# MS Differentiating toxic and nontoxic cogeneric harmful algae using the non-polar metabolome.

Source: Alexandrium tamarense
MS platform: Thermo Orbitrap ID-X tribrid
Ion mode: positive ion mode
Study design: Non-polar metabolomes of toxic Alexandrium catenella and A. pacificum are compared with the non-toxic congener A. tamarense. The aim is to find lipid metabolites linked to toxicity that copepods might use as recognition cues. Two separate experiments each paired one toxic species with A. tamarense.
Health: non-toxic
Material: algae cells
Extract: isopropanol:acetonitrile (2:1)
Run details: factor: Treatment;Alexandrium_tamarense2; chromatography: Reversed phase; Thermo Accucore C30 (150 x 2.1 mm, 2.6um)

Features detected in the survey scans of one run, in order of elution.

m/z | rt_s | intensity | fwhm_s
933.774 | 430 | 4.6e6 | 4
865.632 | 430 | 2.6e6 | 4
684.614 | 430 | 2.2e6 | 4
980.791 | 430 | 1.7e6 | 7
1729.334 | 430 | 1.4e6 | 3
961.768 | 430 | 1.1e6 | 3
1705.331 | 430 | 9.3e5 | 2
1756.353 | 430 | 9.3e5 | 2
850.683 | 430 | 7.8e5 | 5
882.755 | 430 | 7.8e5 | 7
848.677 | 430 | 4.8e6 | 4
798.661 | 430 | 3.5e6 | 5
947.789 | 430 | 2.7e6 | 3
962.781 | 430 | 2.1e6 | 5
982.749 | 430 | 1.7e6 | 3
942.755 | 430 | 1.3e6 | 4
986.781 | 430 | 1.1e6 | 4
920.734 | 430 | 1.1e6 | 3
919.758 | 430 | 8.4e5 | 3
868.736 | 430 | 7.1e5 | 9
778.671 | 430 | 6.1e5 | 4
1456.106 | 430 | 5.8e5 | 4
902.724 | 430 | 5.6e5 | 4
934.719 | 430 | 5.5e5 | 6
786.661 | 431 | 4.8e6 | 5
862.749 | 431 | 4.1e6 | 2
891.647 | 431 | 3.5e6 | 4
718.635 | 431 | 3.1e6 | 4
746.608 | 431 | 2.1e6 | 4
959.731 | 431 | 1.5e6 | 6
1006.843 | 431 | 1.4e6 | 6
838.749 | 431 | 1.2e6 | 2
782.666 | 431 | 9.4e5 | 3
945.610 | 431 | 7.1e5 | 5
998.838 | 431 | 6.4e5 | 5
867.706 | 431 | 9.0e5 | 5
977.763 | 431 | 7.0e5 | 4
1834.400 | 431 | 6.8e5 | 6
1601.998 | 431 | 5.8e5 | 2
838.750 | 432 | 2.7e6 | 3
1024.854 | 432 | 1.0e6 | 5
931.816 | 432 | 8.7e5 | 5
764.656 | 432 | 8.6e5 | 3
944.828 | 432 | 6.4e5 | 10
969.694 | 433 | 3.9e6 | 3
993.773 | 433 | 2.1e6 | 3
893.721 | 433 | 1.2e6 | 4
1419.137 | 433 | 1.0e6 | 3
960.735 | 433 | 9.6e5 | 5
930.767 | 433 | 8.1e5 | 6
933.716 | 433 | 7.1e5 | 6
1000.824 | 433 | 7.0e5 | 3
1038.870 | 433 | 5.5e5 | 6
1019.710 | 433 | 4.0e6 | 3
865.689 | 433 | 1.6e6 | 6
1962.462 | 433 | 1.3e6 | 2
1229.346 | 433 | 8.2e5 | 4
1445.153 | 433 | 8.2e5 | 3
736.645 | 433 | 7.1e5 | 4
1070.817 | 433 | 6.3e5 | 4
1042.769 | 433 | 6.3e5 | 3
338.342 | 433 | 6.3e5 | 6
1911.443 | 433 | 5.9e5 | 3
992.849 | 434 | 3.0e6 | 4
1042.786 | 434 | 2.9e6 | 3
926.723 | 434 | 2.7e6 | 4
1002.755 | 434 | 8.7e5 | 3
952.739 | 434 | 6.9e5 | 3
587.467 | 434 | 5.7e5 | 6
843.648 | 434 | 3.1e6 | 4
906.776 | 434 | 2.7e6 | 6
881.764 | 434 | 1.2e6 | 3
1835.412 | 434 | 9.8e5 | 4
279.159 | 434 | 8.8e5 | 7
917.721 | 434 | 6.6e5 | 5
493.408 | 434 | 6.0e5 | 13
834.698 | 434 | 5.7e5 | 3
786.701 | 435 | 5.0e6 | 4
912.765 | 435 | 4.6e6 | 17
800.716 | 435 | 2.6e6 | 4
866.723 | 435 | 2.4e6 | 3
1006.865 | 435 | 1.6e6 | 4
896.734 | 435 | 9.2e5 | 4
919.757 | 435 | 8.2e5 | 3
1660.353 | 435 | 6.8e5 | 3
744.652 | 435 | 6.4e5 | 5
867.648 | 435 | 3.3e6 | 4
1709.365 | 435 | 2.0e6 | 4
913.620 | 435 | 1.4e6 | 4
894.754 | 435 | 1.1e6 | 4
882.719 | 435 | 1.1e6 | 4
1885.429 | 435 | 9.6e5 | 3
1759.381 | 436 | 2.6e6 | 3
1733.366 | 436 | 2.3e6 | 3
1765.340 | 436 | 1.2e6 | 3
1684.354 | 436 | 8.3e5 | 3
760.622 | 436 | 7.0e5 | 4
782.703 | 436 | 6.0e5 | 3
1764.338 | 436 | 6.0e5 | 3
850.692 | 436 | 5.0e6 | 6
909.737 | 436 | 1.1e6 | 3
369.352 | 436 | 1.0e6 | 4
1738.322 | 436 | 1.0e6 | 3
909.637 | 436 | 7.2e5 | 4
695.576 | 436 | 6.0e5 | 4
862.750 | 437 | 4.3e6 | 5
1534.153 | 437 | 4.1e6 | 3
906.812 | 437 | 2.2e6 | 4
856.739 | 437 | 2.2e6 | 3
930.812 | 437 | 1.4e6 | 9
932.828 | 437 | 1.3e6 | 5
970.843 | 437 | 1.3e6 | 6
1862.431 | 437 | 1.0e6 | 4
920.828 | 437 | 9.7e5 | 5
810.718 | 437 | 9.4e5 | 4
1785.396 | 437 | 8.5e5 | 6
893.732 | 437 | 7.6e5 | 3
846.755 | 437 | 6.6e5 | 4
878.714 | 437 | 6.6e5 | 9
841.689 | 437 | 6.2e5 | 6
820.702 | 437 | 6.1e5 | 3
945.831 | 437 | 6.1e5 | 9
956.828 | 437 | 2.2e6 | 6
913.711 | 437 | 2.2e6 | 3
774.661 | 437 | 2.1e6 | 7
900.707 | 437 | 1.9e6 | 6
832.739 | 437 | 1.5e6 | 4
173.448 | 437 | 1.3e6 | 14
730.614 | 437 | 1.2e6 | 4
698.630 | 437 | 1.2e6 | 3
1811.412 | 437 | 1.1e6 | 7
996.801 | 437 | 1.1e6 | 4
919.758 | 437 | 1.1e6 | 7
870.755 | 437 | 1.0e6 | 4
817.690 | 437 | 8.2e5 | 4
904.760 | 437 | 8.2e5 | 6
947.753 | 437 | 7.8e5 | 3
1084.851 | 437 | 7.7e5 | 8
914.781 | 437 | 7.3e5 | 11
791.616 | 437 | 7.2e5 | 3
966.812 | 437 | 6.5e5 | 9
1110.885 | 437 | 5.4e5 | 3
995.710 | 438 | 4.0e6 | 3
945.694 | 438 | 3.1e6 | 4
1096.852 | 438 | 3.0e6 | 4
1018.786 | 438 | 2.5e6 | 3
1006.843 | 438 | 1.9e6 | 4
964.796 | 438 | 1.3e6 | 7
896.770 | 438 | 1.1e6 | 4
865.769 | 438 | 1.1e6 | 5
980.828 | 438 | 1.1e6 | 4
943.736 | 438 | 1.0e6 | 7
1046.817 | 438 | 8.3e5 | 3
1147.946 | 438 | 6.7e5 | 2
998.780 | 438 | 6.6e5 | 7
1020.859 | 438 | 6.3e5 | 5
950.838 | 438 | 6.2e5 | 3
869.722 | 438 | 6.2e5 | 9
949.769 | 438 | 6.1e5 | 6
956.791 | 438 | 5.9e5 | 6
847.758 | 438 | 5.8e5 | 3
968.770 | 439 | 2.6e6 | 4
737.608 | 439 | 2.5e6 | 4
882.755 | 439 | 1.5e6 | 4
1913.458 | 439 | 7.5e5 | 3
1963.475 | 439 | 6.9e5 | 3
816.687 | 439 | 6.3e5 | 10
1045.726 | 439 | 5.8e5 | 3
838.728 | 439 | 5.1e6 | 3
754.635 | 439 | 4.2e6 | 4
478.389 | 439 | 3.5e6 | 41
962.781 | 439 | 1.7e6 | 4
1110.848 | 439 | 1.2e6 | 4
843.706 | 439 | 1.0e6 | 7
784.703 | 439 | 8.0e5 | 6
810.698 | 439 | 7.8e5 | 3
1124.864 | 439 | 7.7e5 | 3
782.666 | 439 | 6.1e5 | 4
1276.353 | 440 | 4.5e6 | 4
1402.967 | 440 | 3.7e6 | 4
952.739 | 440 | 1.4e6 | 5
1013.800 | 440 | 1.0e6 | 5
1305.363 | 440 | 8.6e5 | 2
1087.852 | 440 | 7.7e5 | 3
885.839 | 440 | 6.2e5 | 4
1304.365 | 440 | 6.2e5 | 4
838.750 | 440 | 2.6e6 | 4
784.718 | 440 | 1.7e6 | 4
893.743 | 440 | 1.6e6 | 4
871.823 | 440 | 1.2e6 | 3
1012.796 | 440 | 9.7e5 | 4
958.843 | 440 | 9.2e5 | 8
1838.431 | 440 | 9.0e5 | 3
720.650 | 440 | 8.6e5 | 3
919.679 | 441 | 4.8e6 | 4
800.677 | 441 | 1.9e6 | 6
1327.063 | 441 | 8.7e5 | 4
893.721 | 441 | 6.0e5 | 6
869.663 | 441 | 3.4e6 | 6
1762.400 | 441 | 1.9e6 | 3
1812.416 | 441 | 1.5e6 | 3
1766.351 | 441 | 6.6e5 | 4
1712.384 | 442 | 8.6e5 | 4
775.621 | 442 | 5.9e5 | 3
876.708 | 442 | 4.4e6 | 4
972.765 | 442 | 1.0e6 | 3
1421.153 | 442 | 6.9e5 | 4
724.645 | 442 | 6.4e5 | 7
908.792 | 443 | 4.8e6 | 3
882.776 | 443 | 3.7e6 | 3
918.745 | 443 | 3.0e6 | 3
942.755 | 443 | 3.0e6 | 4
906.776 | 443 | 2.6e6 | 4
1447.169 | 443 | 2.4e6 | 3
816.708 | 443 | 2.2e6 | 4
750.661 | 443 | 9.2e5 | 4
887.731 | 443 | 9.0e5 | 3
844.739 | 443 | 7.9e5 | 3
978.870 | 443 | 6.6e5 | 3
871.670 | 443 | 6.0e5 | 7
911.731 | 443 | 5.5e5 | 2
872.770 | 444 | 4.7e6 | 3
793.632 | 444 | 3.0e6 | 3
1066.786 | 444 | 2.6e6 | 3
846.718 | 444 | 1.0e6 | 3
711.571 | 444 | 7.9e5 | 3
913.747 | 444 | 7.9e5 | 3
798.676 | 444 | 7.5e5 | 4
898.785 | 444 | 6.5e5 | 4
1492.062 | 444 | 5.9e5 | 2
1036.833 | 444 | 2.9e6 | 7
862.750 | 444 | 2.8e6 | 8
978.754 | 444 | 2.7e6 | 4
1050.849 | 444 | 2.4e6 | 4
971.710 | 444 | 1.8e6 | 3
1473.184 | 444 | 1.3e6 | 4
1611.350 | 444 | 1.1e6 | 3
916.796 | 444 | 7.2e5 | 5
1062.849 | 444 | 6.3e5 | 3
748.660 | 444 | 5.7e5 | 6
845.663 | 445 | 3.8e6 | 3
868.739 | 445 | 3.0e6 | 4
1405.122 | 445 | 9.7e5 | 4
1662.369 | 445 | 7.6e5 | 3
1687.380 | 445 | 7.3e5 | 9
942.812 | 445 | 5.7e5 | 6
918.755 | 445 | 5.0e6 | 4
888.765 | 445 | 3.1e6 | 12
1713.397 | 445 | 2.7e6 | 4
1718.353 | 445 | 8.8e5 | 3
897.838 | 445 | 6.2e5 | 4
1000.829 | 446 | 1.4e6 | 2
810.734 | 446 | 1.3e6 | 3
868.720 | 446 | 1.1e6 | 8
811.737 | 446 | 1.1e6 | 3
932.771 | 446 | 8.8e5 | 5
545.457 | 446 | 8.1e5 | 4
776.677 | 446 | 3.3e6 | 4
946.786 | 446 | 2.2e6 | 4
957.795 | 446 | 1.3e6 | 6
846.755 | 446 | 1.0e6 | 3
782.724 | 446 | 1.0e6 | 5
1837.430 | 446 | 1.0e6 | 3
1768.368 | 446 | 8.3e5 | 4
1431.137 | 446 | 7.7e5 | 3
670.635 | 446 | 7.3e5 | 4
948.765 | 446 | 7.3e5 | 6
1763.412 | 447 | 4.6e6 | 3
712.645 | 447 | 4.2e6 | 4
1787.412 | 447 | 2.7e6 | 3
1737.397 | 447 | 2.1e6 | 5
969.774 | 447 | 1.8e6 | 4
896.770 | 447 | 1.6e6 | 6
173.448 | 447 | 1.3e6 | 6
1761.397 | 447 | 1.1e6 | 3
931.750 | 447 | 9.1e5 | 4
796.739 | 447 | 8.7e5 | 4
982.807 | 447 | 8.1e5 | 4
1818.384 | 447 | 7.4e5 | 3
1494.077 | 447 | 7.2e5 | 3
1812.416 | 447 | 6.3e5 | 3
898.749 | 447 | 6.2e5 | 4
928.739 | 447 | 5.0e6 | 5
1350.372 | 447 | 4.8e6 | 4
945.694 | 447 | 4.0e6 | 5
1813.428 | 447 | 3.0e6 | 3
892.796 | 447 | 2.7e6 | 4
1839.441 | 447 | 2.0e6 | 4
996.802 | 447 | 9.2e5 | 4
1863.443 | 447 | 7.9e5 | 4
958.786 | 448 | 3.8e6 | 3
972.801 | 448 | 3.1e6 | 4
866.781 | 448 | 2.5e6 | 4
956.791 | 448 | 1.6e6 | 8
893.663 | 448 | 1.1e6 | 4
950.759 | 448 | 5.9e5 | 3
1018.786 | 448 | 4.3e6 | 4
788.656 | 448 | 1.4e6 | 4
479.392 | 448 | 1.2e6 | 18
1867.466 | 448 | 6.8e5 | 5
1518.077 | 448 | 6.2e5 | 2
810.697 | 449 | 1.1e6 | 3
1431.000 | 449 | 1.0e6 | 4
836.713 | 449 | 9.5e5 | 3
843.727 | 449 | 8.8e5 | 3
1450.177 | 449 | 7.0e5 | 2
1409.939 | 449 | 5.8e5 | 2
738.661 | 450 | 4.6e6 | 4
764.677 | 450 | 4.1e6 | 4
1062.849 | 450 | 4.0e6 | 3
898.786 | 450 | 3.7e6 | 3
786.734 | 450 | 3.7e6 | 4
940.797 | 450 | 2.6e6 | 3
1076.864 | 450 | 2.3e6 | 3
950.802 | 450 | 2.1e6 | 3
1544.094 | 450 | 2.0e6 | 3
819.648 | 450 | 1.7e6 | 3
808.739 | 450 | 1.4e6 | 4
822.755 | 450 | 7.9e5 | 4
792.687 | 450 | 7.3e5 | 3
848.771 | 450 | 6.5e5 | 3
815.548 | 450 | 6.5e5 | 3
873.839 | 450 | 3.8e6 | 3
887.854 | 450 | 2.5e6 | 3
998.729 | 450 | 1.7e6 | 3
997.726 | 450 | 1.6e6 | 3
1020.880 | 450 | 1.5e6 | 3
492.405 | 450 | 1.5e6 | 7
834.755 | 450 | 1.2e6 | 4
1034.896 | 450 | 1.1e6 | 3
1106.838 | 450 | 1.0e6 | 7
842.724 | 450 | 9.6e5 | 3
966.812 | 450 | 5.7e5 | 10
1591.175 | 451 | 6.2e5 | 3
976.833 | 452 | 4.1e6 | 4
937.870 | 452 | 3.9e6 | 3
920.770 | 452 | 1.6e6 | 3
960.859 | 452 | 1.3e6 | 6
898.698 | 452 | 1.3e6 | 4
878.723 | 452 | 4.6e6 | 6
1742.430 | 452 | 2.1e6 | 4
934.844 | 452 | 1.6e6 | 5
922.786 | 452 | 1.6e6 | 4
971.789 | 452 | 1.4e6 | 7
914.781 | 452 | 1.0e6 | 8
1772.391 | 452 | 8.7e5 | 3
1721.372 | 452 | 6.6e5 | 7
908.771 | 452 | 6.1e5 | 4
1029.857 | 452 | 5.5e5 | 4
1026.849 | 453 | 4.9e6 | 7
1765.429 | 453 | 4.0e6 | 3
1815.444 | 453 | 3.1e6 | 3
1791.443 | 453 | 2.7e6 | 3
1715.412 | 453 | 2.4e6 | 4
1444.062 | 453 | 1.9e6 | 4
945.775 | 453 | 1.6e6 | 4
1770.383 | 453 | 8.3e5 | 3
976.796 | 453 | 7.7e5 | 7
845.721 | 453 | 6.8e5 | 6
1769.442 | 453 | 5.9e5 | 2
1796.397 | 453 | 5.5e5 | 2
1470.077 | 453 | 2.4e6 | 5
1841.460 | 453 | 1.9e6 | 3
930.755 | 453 | 1.5e6 | 6
1790.431 | 453 | 1.1e6 | 4
974.875 | 453 | 7.9e5 | 4
948.859 | 453 | 7.7e5 | 6
1868.479 | 453 | 7.5e5 | 3
937.669 | 453 | 6.9e5 | 4
1228.970 | 453 | 5.8e5 | 6
1424.391 | 454 | 3.9e6 | 3
1689.397 | 454 | 3.1e6 | 4
1739.413 | 454 | 2.1e6 | 4
838.750 | 454 | 1.7e6 | 4
849.737 | 454 | 1.6e6 | 3
1639.380 | 454 | 1.5e6 | 4
1563.350 | 454 | 1.2e6 | 3
1475.200 | 454 | 5.8e5 | 2
1451.402 | 454 | 5.6e5 | 3
818.724 | 455 | 5.0e6 | 3
980.770 | 455 | 2.5e6 | 3
1044.801 | 455 | 2.1e6 | 4
1695.356 | 455 | 1.5e6 | 3
846.755 | 455 | 1.4e6 | 4
545.456 | 455 | 1.1e6 | 3
1771.387 | 455 | 9.4e5 | 5
918.812 | 455 | 8.5e5 | 6
1694.352 | 455 | 8.1e5 | 4
1720.368 | 455 | 6.8e5 | 8
1453.401 | 455 | 5.7e5 | 3
904.739 | 455 | 4.7e6 | 4
795.648 | 455 | 4.5e6 | 4
898.786 | 455 | 2.9e6 | 5
1745.371 | 455 | 7.9e5 | 3
1644.335 | 455 | 6.9e5 | 2
1587.351 | 455 | 6.1e5 | 3
772.660 | 455 | 5.6e5 | 4
884.771 | 456 | 4.4e6 | 4
802.692 | 456 | 2.9e6 | 4
1613.366 | 456 | 2.9e6 | 3
